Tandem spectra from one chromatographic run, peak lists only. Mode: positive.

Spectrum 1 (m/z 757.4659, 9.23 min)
184.073;100, 277.181;41, 613.448;36, 614.451;21, 755.517;17, 137.059;10, 278.188;9, 615.459;7, 185.077;7, 183.042;6, 337.283;5, 249.178;5, 351.212;5, 631.456;5, 203.179;4, 213.156;4, 231.176;4

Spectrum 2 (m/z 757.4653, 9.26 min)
184.073;100, 277.179;38, 613.442;34, 614.448;20, 137.060;17, 278.185;12, 615.451;9, 755.512;7, 185.078;6, 111.042;6, 231.171;5, 337.273;5, 351.219;4, 203.180;4, 295.193;4

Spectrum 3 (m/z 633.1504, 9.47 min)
633.150;100, 355.073;4, 357.068;3

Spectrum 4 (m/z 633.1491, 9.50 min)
633.151;100, 357.070;5

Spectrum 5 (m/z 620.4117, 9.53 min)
540.005;100, 477.990;44, 558.014;35, 393.970;26, 455.986;20, 475.989;19, 620.418;17, 541.005;12, 415.970;12, 413.975;12, 289.945;10, 351.960;9, 457.984;8, 331.953;8, 391.978;7, 493.397;6, 353.955;6, 373.967;5, 311.950;5, 349.963;5, 395.965;4, 478.994;4

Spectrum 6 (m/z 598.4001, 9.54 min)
598.397;100, 196.864;5

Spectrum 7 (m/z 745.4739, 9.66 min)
745.476;100, 467.258;12, 148.998;8, 489.237;8, 170.979;8, 743.455;6, 603.526;6, 325.212;5

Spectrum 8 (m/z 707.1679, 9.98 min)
707.169;100, 707.052;2

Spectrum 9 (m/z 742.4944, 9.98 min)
742.494;100, 465.236;42, 467.253;39, 301.212;38, 443.250;28, 263.239;25

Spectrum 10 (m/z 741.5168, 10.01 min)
741.517;100, 467.250;46, 164.007;27, 148.996;26, 200.954;23, 576.503;20, 216.923;20, 738.508;19, 184.896;19

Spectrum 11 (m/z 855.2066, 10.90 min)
855.206;100, 356.066;6, 226.949;5, 355.071;5, 357.062;4, 216.922;3, 359.029;3

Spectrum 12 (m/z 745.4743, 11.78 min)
745.472;100, 489.239;13, 226.955;11, 216.923;10, 148.998;9, 742.497;8, 465.228;7, 90.976;7, 467.251;6, 621.487;6

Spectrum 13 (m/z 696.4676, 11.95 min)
559.517;100, 560.521;31, 696.461;29, 226.952;16, 317.875;16, 158.961;15, 561.519;10, 693.479;6, 331.950;6, 680.808;6, 216.921;6

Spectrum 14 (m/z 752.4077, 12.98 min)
709.381;100, 711.378;48, 710.384;36, 712.378;26, 544.917;6, 368.950;6, 158.956;5

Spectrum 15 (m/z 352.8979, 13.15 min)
230.140;100, 148.087;66, 124.086;14, 231.138;8, 254.137;7, 172.089;5, 149.090;4, 216.922;4, 231.010;3

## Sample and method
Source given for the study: food metagenome
Instrument: maXis
Run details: method: C18 reversed-phase UHPLC, maXis Impact, positive mode; material: tomato; time: Day 1; extract: ethanol
Study: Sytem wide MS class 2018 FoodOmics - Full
